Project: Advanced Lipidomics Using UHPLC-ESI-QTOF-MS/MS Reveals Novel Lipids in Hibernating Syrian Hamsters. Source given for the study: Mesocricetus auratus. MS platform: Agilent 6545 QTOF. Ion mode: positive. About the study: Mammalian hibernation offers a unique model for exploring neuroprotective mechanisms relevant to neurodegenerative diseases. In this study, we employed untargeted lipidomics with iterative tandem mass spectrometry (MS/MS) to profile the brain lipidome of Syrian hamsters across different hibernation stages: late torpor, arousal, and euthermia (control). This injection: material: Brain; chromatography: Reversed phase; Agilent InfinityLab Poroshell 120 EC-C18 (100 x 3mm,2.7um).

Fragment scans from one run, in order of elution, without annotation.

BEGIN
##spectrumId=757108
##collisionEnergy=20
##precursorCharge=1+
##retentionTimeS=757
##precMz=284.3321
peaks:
284.332 [100]
76.998 [36]
89.060 [16]
81.071 [16]
105.031 [12]
120.985 [8]
46.987 [7]
200.121 [7]
62.980 [6]
41.041 [5]
239.239 [4]
188.064 [3]
133.087 [3]
END

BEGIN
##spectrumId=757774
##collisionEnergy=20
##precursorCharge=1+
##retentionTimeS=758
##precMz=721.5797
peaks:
59.061 [100]
721.576 [44]
397.276 [8]
END

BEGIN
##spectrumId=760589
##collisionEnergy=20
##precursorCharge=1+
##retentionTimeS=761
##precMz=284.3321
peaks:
284.332 [100]
76.998 [66]
90.063 [17]
161.083 [10]
57.072 [5]
96.082 [5]
END

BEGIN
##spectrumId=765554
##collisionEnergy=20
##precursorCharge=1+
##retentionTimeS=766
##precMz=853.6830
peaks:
59.061 [100]
END

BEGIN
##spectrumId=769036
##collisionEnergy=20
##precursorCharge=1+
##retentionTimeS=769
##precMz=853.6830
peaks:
59.060 [100]
97.063 [4]
408.929 [4]
60.079 [3]
539.927 [3]
494.234 [3]
547.946 [3]
60.062 [3]
437.220 [2]
END

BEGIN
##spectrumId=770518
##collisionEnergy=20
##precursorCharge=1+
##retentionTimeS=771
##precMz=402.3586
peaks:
283.264 [100]
402.358 [37]
213.045 [11]
127.109 [10]
76.996 [9]
57.070 [7]
284.268 [7]
84.082 [6]
240.229 [5]
321.250 [5]
286.273 [5]
164.917 [4]
284.309 [4]
89.059 [3]
344.225 [3]
185.011 [3]
46.065 [3]
182.998 [2]
END

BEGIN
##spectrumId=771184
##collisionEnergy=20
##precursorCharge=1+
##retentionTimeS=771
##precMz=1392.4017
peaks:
59.061 [100]
1392.400 [3]
END

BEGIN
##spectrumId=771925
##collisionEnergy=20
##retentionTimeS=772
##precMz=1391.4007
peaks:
59.061 [100]
1391.380 [10]
42.035 [2]
59.978 [2]
1137.357 [2]
END

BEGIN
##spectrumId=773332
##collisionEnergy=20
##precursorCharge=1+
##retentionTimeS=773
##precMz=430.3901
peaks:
311.292 [100]
430.389 [58]
312.300 [22]
71.084 [20]
59.061 [18]
269.264 [15]
205.945 [15]
326.026 [13]
213.009 [10]
133.088 [9]
213.045 [9]
398.237 [7]
97.065 [7]
267.007 [6]
244.869 [5]
298.023 [5]
310.271 [4]
367.187 [3]
185.119 [3]
END

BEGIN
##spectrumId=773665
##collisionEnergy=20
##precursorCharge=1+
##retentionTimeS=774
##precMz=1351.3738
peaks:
1351.366 [100]
222.084 [80]
188.985 [40]
370.118 [33]
817.553 [30]
1066.162 [24]
243.980 [24]
356.072 [23]
430.084 [23]
1263.853 [23]
281.054 [23]
355.072 [22]
1205.183 [21]
800.165 [19]
578.142 [19]
1275.136 [14]
1148.592 [10]
END

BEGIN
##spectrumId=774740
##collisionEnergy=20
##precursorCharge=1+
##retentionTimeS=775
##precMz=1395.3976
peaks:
59.061 [100]
1286.333 [9]
869.199 [9]
1249.142 [7]
1169.752 [6]
1210.820 [5]
1241.022 [5]
1329.617 [5]
1262.875 [4]
1307.979 [4]
1278.963 [4]
1214.300 [3]
END

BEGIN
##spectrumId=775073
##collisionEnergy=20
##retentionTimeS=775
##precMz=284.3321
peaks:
284.330 [100]
76.996 [29]
60.081 [16]
104.992 [13]
105.031 [6]
109.097 [3]
62.984 [3]
46.987 [1]
45.033 [1]
END

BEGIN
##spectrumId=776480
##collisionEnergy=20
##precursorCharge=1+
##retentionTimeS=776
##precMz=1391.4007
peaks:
59.060 [100]
1391.414 [17]
1231.379 [17]
1228.807 [16]
1281.539 [14]
1150.477 [11]
1346.807 [11]
1236.105 [9]
1065.904 [6]
1218.559 [6]
1287.254 [5]
1370.500 [5]
1259.790 [4]
999.419 [4]
END

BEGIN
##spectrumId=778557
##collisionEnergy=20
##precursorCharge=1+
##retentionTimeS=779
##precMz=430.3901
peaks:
311.293 [100]
430.392 [36]
59.062 [29]
57.068 [17]
213.045 [9]
219.996 [7]
109.100 [5]
131.070 [5]
185.016 [4]
269.267 [4]
107.965 [4]
END

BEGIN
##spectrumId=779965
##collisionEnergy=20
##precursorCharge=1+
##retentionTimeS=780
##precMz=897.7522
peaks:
59.061 [100]
232.937 [7]
416.330 [7]
644.916 [6]
682.988 [4]
END

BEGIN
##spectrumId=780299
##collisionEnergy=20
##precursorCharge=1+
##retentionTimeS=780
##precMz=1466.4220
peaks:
59.061 [100]
1466.417 [8]
60.065 [5]
641.610 [3]
1338.148 [3]
END

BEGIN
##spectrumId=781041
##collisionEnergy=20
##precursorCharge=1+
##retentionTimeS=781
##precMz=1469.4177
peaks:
59.061 [100]
1469.413 [16]
60.063 [10]
1277.777 [5]
1378.889 [5]
1410.029 [4]
1352.964 [3]
1025.737 [2]
1278.888 [2]
1431.097 [2]
1137.648 [2]
END

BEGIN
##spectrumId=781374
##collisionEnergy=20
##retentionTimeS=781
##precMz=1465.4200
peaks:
59.061 [100]
1465.412 [10]
1081.997 [5]
60.065 [5]
1319.368 [5]
1307.627 [5]
1427.681 [4]
579.436 [4]
1345.940 [3]
1421.540 [2]
1289.913 [2]
END

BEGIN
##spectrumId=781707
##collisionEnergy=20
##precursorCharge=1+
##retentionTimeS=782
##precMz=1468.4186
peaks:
59.061 [100]
1468.410 [9]
1240.604 [5]
1332.812 [4]
60.065 [3]
1366.075 [3]
1276.485 [3]
661.502 [2]
END

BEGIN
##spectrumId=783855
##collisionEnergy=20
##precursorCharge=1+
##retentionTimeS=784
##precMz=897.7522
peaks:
59.061 [100]
120.084 [2]
END

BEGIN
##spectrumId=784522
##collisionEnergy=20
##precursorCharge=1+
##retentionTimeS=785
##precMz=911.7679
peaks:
59.061 [100]
228.980 [7]
903.581 [6]
643.213 [6]
675.054 [4]
99.097 [4]
615.216 [4]
141.916 [4]
630.031 [3]
432.969 [3]
42.037 [3]
738.952 [3]
736.054 [3]
810.235 [2]
END

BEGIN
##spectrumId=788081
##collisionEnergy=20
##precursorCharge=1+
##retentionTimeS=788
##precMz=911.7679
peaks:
59.061 [100]
745.453 [6]
594.476 [5]
747.224 [5]
853.604 [5]
876.444 [5]
575.994 [4]
60.062 [4]
42.035 [2]
501.370 [2]
END

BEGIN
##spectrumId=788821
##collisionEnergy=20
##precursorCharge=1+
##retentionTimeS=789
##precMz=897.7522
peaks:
59.061 [100]
766.464 [6]
95.086 [5]
637.053 [5]
713.417 [4]
256.999 [4]
787.071 [4]
639.269 [3]
END

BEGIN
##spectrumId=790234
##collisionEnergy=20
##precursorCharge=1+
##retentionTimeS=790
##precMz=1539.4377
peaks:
59.061 [100]
1539.430 [7]
1365.580 [7]
1474.382 [5]
1458.487 [4]
1491.395 [3]
1413.033 [3]
1434.768 [2]
END

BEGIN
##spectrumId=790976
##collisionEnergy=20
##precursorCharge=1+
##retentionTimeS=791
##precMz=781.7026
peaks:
59.060 [100]
537.490 [8]
561.952 [7]
764.599 [5]
44.049 [4]
509.380 [4]
408.960 [4]
611.033 [3]
613.226 [3]
693.082 [3]
448.035 [2]
END

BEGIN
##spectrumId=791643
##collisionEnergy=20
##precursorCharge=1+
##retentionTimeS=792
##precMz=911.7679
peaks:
59.061 [100]
795.014 [4]
638.499 [3]
510.235 [2]
876.753 [2]
610.518 [2]
654.956 [2]
756.636 [2]
END

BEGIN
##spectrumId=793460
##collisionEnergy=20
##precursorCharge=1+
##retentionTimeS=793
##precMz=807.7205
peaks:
59.060 [100]
638.171 [5]
573.036 [5]
185.016 [3]
711.913 [3]
784.488 [3]
648.946 [3]
555.145 [3]
END

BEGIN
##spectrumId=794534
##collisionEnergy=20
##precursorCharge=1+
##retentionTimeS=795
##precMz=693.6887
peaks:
59.060 [100]
564.349 [6]
45.033 [4]
239.019 [3]
END

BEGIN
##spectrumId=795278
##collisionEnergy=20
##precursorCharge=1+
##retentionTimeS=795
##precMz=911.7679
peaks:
59.061 [100]
339.001 [4]
286.999 [4]
911.771 [2]
END

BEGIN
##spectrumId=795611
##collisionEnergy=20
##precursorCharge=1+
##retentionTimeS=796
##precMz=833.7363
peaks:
59.061 [100]
833.735 [6]
184.072 [5]
76.996 [5]
598.007 [4]
559.988 [3]
789.022 [3]
685.242 [3]
648.602 [2]
END

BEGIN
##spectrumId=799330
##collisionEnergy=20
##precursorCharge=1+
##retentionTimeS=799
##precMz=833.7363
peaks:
59.061 [100]
283.280 [5]
184.076 [5]
270.076 [4]
170.156 [3]
391.319 [3]
648.599 [2]
END

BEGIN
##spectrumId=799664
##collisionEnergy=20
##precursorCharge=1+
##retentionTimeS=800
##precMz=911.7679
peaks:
59.061 [100]
227.127 [6]
42.034 [6]
784.520 [5]
676.953 [3]
241.001 [3]
911.764 [3]
823.231 [3]
734.971 [3]
358.051 [2]
END

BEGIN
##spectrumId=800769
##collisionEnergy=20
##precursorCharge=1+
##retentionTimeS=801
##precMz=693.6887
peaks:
59.061 [100]
430.037 [10]
86.106 [7]
170.199 [6]
394.998 [6]
575.543 [6]
663.451 [4]
185.016 [3]
606.194 [3]
687.446 [2]
END

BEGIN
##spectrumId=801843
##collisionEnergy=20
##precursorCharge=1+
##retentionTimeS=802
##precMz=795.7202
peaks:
59.061 [100]
421.226 [8]
218.963 [6]
237.216 [6]
263.153 [4]
286.242 [4]
217.118 [3]
588.155 [3]
551.497 [3]
434.984 [3]
398.439 [2]
END

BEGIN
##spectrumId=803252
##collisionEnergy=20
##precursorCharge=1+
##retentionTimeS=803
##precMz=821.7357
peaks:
59.061 [100]
60.081 [4]
630.483 [4]
127.121 [4]
564.554 [4]
379.390 [4]
313.311 [3]
578.524 [3]
64.978 [3]
END

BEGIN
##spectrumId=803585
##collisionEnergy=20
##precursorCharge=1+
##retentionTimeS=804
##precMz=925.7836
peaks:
59.061 [100]
729.447 [8]
425.192 [7]
322.970 [6]
228.980 [4]
432.130 [4]
136.965 [4]
81.069 [4]
793.931 [3]
314.025 [2]
END

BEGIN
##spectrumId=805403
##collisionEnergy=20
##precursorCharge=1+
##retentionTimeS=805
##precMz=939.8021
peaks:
59.061 [100]
776.138 [5]
939.789 [5]
184.071 [3]
706.947 [3]
775.876 [3]
298.958 [3]
807.438 [3]
775.915 [3]
161.021 [3]
801.531 [2]
END

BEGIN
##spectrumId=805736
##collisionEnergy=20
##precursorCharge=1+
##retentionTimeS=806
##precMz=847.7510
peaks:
59.061 [100]
662.613 [10]
183.068 [4]
175.094 [4]
576.010 [3]
786.876 [3]
405.079 [2]
661.616 [2]
628.104 [2]
679.178 [2]
517.848 [2]
END

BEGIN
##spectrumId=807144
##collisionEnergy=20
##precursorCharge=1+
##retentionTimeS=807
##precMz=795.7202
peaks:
59.061 [100]
447.013 [11]
343.008 [10]
575.194 [10]
579.126 [8]
663.211 [7]
758.775 [7]
608.569 [4]
524.474 [4]
536.572 [4]
775.828 [3]
END

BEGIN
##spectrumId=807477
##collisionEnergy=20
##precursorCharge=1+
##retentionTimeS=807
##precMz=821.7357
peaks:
59.061 [100]
92.972 [11]
438.396 [3]
676.471 [2]
END

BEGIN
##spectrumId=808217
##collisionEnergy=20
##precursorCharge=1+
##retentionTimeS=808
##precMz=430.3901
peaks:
311.293 [100]
430.390 [28]
59.060 [21]
117.053 [10]
223.002 [9]
289.141 [6]
215.982 [4]
185.014 [3]
372.166 [3]
131.074 [3]
352.163 [3]
END

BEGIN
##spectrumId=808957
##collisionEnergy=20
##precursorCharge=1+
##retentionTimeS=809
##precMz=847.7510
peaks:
59.061 [100]
60.063 [6]
661.431 [2]
661.610 [2]
185.016 [2]
213.009 [2]
383.062 [2]
END

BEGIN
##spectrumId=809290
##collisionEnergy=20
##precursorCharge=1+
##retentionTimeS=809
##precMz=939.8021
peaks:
59.061 [100]
782.681 [2]
939.802 [2]
881.644 [2]
END

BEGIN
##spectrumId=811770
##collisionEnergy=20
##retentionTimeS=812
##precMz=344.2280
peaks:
89.059 [100]
45.035 [41]
67.055 [18]
211.207 [15]
59.062 [13]
133.088 [13]
114.096 [7]
105.030 [5]
326.190 [2]
END

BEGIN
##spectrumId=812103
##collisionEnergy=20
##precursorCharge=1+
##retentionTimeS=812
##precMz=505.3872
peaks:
59.061 [100]
241.004 [8]
89.058 [6]
364.109 [6]
211.202 [5]
324.161 [4]
462.369 [3]
236.168 [3]
142.181 [2]
END

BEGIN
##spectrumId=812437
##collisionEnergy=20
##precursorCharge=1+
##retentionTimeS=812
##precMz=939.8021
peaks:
59.061 [100]
644.350 [6]
138.958 [4]
421.316 [3]
764.223 [3]
807.950 [3]
127.121 [2]
793.295 [2]
END

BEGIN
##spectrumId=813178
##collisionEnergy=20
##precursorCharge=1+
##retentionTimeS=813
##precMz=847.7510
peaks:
59.060 [100]
662.612 [9]
366.049 [8]
588.896 [7]
377.051 [6]
353.973 [5]
610.517 [4]
794.911 [4]
635.960 [4]
663.617 [4]
60.065 [3]
715.926 [3]
353.287 [3]
510.253 [3]
155.966 [2]
847.752 [2]
END

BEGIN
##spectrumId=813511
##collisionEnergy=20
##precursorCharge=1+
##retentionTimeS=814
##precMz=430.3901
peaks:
311.292 [100]
430.391 [32]
59.061 [16]
58.072 [7]
206.990 [6]
133.084 [6]
76.997 [5]
45.034 [4]
372.347 [4]
283.254 [3]
158.998 [2]
60.069 [2]
89.059 [2]
END

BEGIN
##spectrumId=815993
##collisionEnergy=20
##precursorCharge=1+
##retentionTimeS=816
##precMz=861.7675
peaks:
59.061 [100]
430.319 [7]
826.054 [5]
285.022 [4]
42.035 [4]
676.635 [4]
603.521 [4]
336.325 [3]
529.790 [3]
704.550 [3]
606.255 [2]
END

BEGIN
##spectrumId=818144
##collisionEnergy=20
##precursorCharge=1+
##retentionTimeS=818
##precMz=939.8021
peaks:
59.061 [100]
87.079 [9]
526.450 [9]
845.606 [7]
852.001 [6]
300.982 [5]
809.028 [4]
507.441 [4]
60.065 [3]
269.037 [2]
703.074 [2]
749.944 [2]
733.996 [2]
END

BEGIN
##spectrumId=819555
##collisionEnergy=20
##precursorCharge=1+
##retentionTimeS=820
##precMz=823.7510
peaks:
59.061 [100]
671.059 [5]
479.132 [5]
480.979 [4]
603.965 [3]
184.076 [2]
691.937 [2]
END
